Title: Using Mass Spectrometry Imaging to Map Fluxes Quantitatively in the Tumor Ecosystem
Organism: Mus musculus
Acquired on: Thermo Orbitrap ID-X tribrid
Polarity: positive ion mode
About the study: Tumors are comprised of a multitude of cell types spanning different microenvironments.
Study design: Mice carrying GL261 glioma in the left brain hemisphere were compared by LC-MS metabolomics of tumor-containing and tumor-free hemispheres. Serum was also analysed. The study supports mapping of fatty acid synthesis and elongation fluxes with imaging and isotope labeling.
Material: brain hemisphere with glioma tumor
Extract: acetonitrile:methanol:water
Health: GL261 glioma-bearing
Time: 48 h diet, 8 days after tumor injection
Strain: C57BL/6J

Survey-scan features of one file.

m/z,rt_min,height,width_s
111.092,15.14,3.2e3,37
74.096,15.18,7.0e4,10
161.050,15.18,7.4e3,12
277.972,15.18,4.6e3,8
143.040,15.18,3.9e3,10
116.143,15.18,3.7e3,16
137.046,15.18,3.4e3,51
110.060,15.18,3.3e3,20
151.096,15.18,3.2e3,35
112.076,15.18,3.0e3,39
199.957,15.18,2.4e3,55
656.776,15.18,2.3e3,22
146.980,15.21,6.6e4,24
103.956,15.21,7.9e3,16
139.123,15.21,6.4e3,37
202.925,15.21,5.9e3,99
95.060,15.21,5.4e3,35
170.118,15.21,5.2e3,26
125.071,15.21,4.4e3,24
114.055,15.21,3.0e3,26
115.086,15.21,2.7e3,20
151.087,15.21,2.3e3,105
122.096,15.24,7.1e4,14
190.107,15.24,8.4e3,10
91.029,15.24,7.4e3,45
157.029,15.24,7.3e3,41
100.039,15.24,3.1e3,24
132.077,15.24,2.5e3,10
87.044,15.27,1.2e4,95
114.091,15.27,1.0e4,16
100.076,15.27,8.3e3,10
103.075,15.27,5.0e3,30
147.113,15.27,4.7e3,18
97.991,15.27,4.5e3,45
126.055,15.27,4.0e3,47
163.133,15.27,3.8e3,22
123.055,15.31,4.5e4,134
83.060,15.31,6.2e3,39
128.071,15.31,4.6e3,101
158.154,15.34,6.8e3,67
72.081,15.34,5.7e3,22
89.060,15.34,5.5e3,22
750.790,15.34,5.3e3,61
91.054,15.34,4.8e3,41
74.060,15.34,4.4e3,28
236.934,15.34,3.1e3,8
110.060,15.34,2.7e3,10
196.133,15.34,2.3e3,57
134.081,15.34,2.3e3,39
143.048,15.34,2.3e3,41
95.085,15.34,2.3e3,26
121.966,15.37,5.8e4,22
161.050,15.37,7.7e3,37
84.044,15.37,6.0e3,33
278.906,15.37,2.5e3,113
131.118,15.41,9.5e3,31
95.060,15.41,5.3e3,16
170.117,15.41,4.5e3,8
86.096,15.41,3.8e3,20
125.107,15.41,3.2e3,30
136.076,15.41,2.8e3,95
550.881,15.44,2.7e4,117
528.899,15.44,2.2e4,117
122.095,15.44,1.6e4,12
141.051,15.44,1.1e4,35
121.086,15.44,1.0e4,20
139.018,15.44,5.7e3,67
116.002,15.44,5.4e3,33
113.107,15.44,5.2e3,12
126.055,15.44,4.8e3,10
130.050,15.44,4.1e3,20
454.871,15.44,3.9e3,115
770.809,15.44,3.4e3,113
614.807,15.44,3.2e3,26
161.096,15.44,2.6e3,41
552.845,15.47,1.7e4,103
112.051,15.47,1.1e4,30
748.827,15.47,5.9e3,37
100.024,15.47,4.7e3,53
173.081,15.47,4.6e3,35
728.809,15.47,4.4e3,37
182.077,15.47,3.3e3,43
159.113,15.47,3.2e3,24
109.076,15.47,3.1e3,28
124.059,15.47,2.8e3,43
103.956,15.50,9.1e3,10
91.029,15.50,8.2e3,18
130.967,15.50,7.1e3,41
88.076,15.50,7.0e3,39
139.123,15.50,6.5e3,22
123.080,15.50,5.8e3,33
164.067,15.50,5.4e3,63
151.096,15.50,4.6e3,8
125.107,15.50,4.0e3,8
750.805,15.50,3.5e3,20
155.070,15.50,3.4e3,47
115.087,15.50,3.1e3,18
127.087,15.50,2.6e3,43
400.244,15.50,2.4e3,18
111.080,15.54,2.7e3,51
222.029,15.54,2.4e3,97
80.049,15.57,6.9e3,37
123.040,15.57,5.3e3,10
144.066,15.57,4.0e3,29
137.050,15.57,3.9e3,22
110.060,15.57,3.5e3,26
114.055,15.60,4.3e3,10
93.040,15.60,2.5e3,69
173.478,15.64,1.1e4,10
130.966,15.64,8.0e3,14
116.071,15.64,5.8e3,49
125.071,15.64,5.2e3,28
96.044,15.64,5.0e3,35
105.954,15.64,4.9e3,63
147.983,15.64,2.9e3,8
190.107,15.67,8.6e3,12
726.845,15.67,6.9e3,117
550.868,15.67,5.8e3,105
84.044,15.67,4.9e3,10
125.107,15.67,3.3e3,8
97.076,15.67,3.2e3,55
206.139,15.67,2.3e3,26
151.096,15.70,3.8e3,14
100.112,15.70,3.1e3,49
566.846,15.70,2.6e3,97
146.979,15.73,1.6e4,27
352.928,15.73,1.6e4,20
123.040,15.73,5.5e3,16
374.910,15.73,3.5e3,14
116.071,15.80,5.0e3,10
97.076,15.80,2.4e3,10
81.045,15.83,1.3e4,53
113.035,15.86,2.3e3,67
113.107,15.90,6.3e3,14
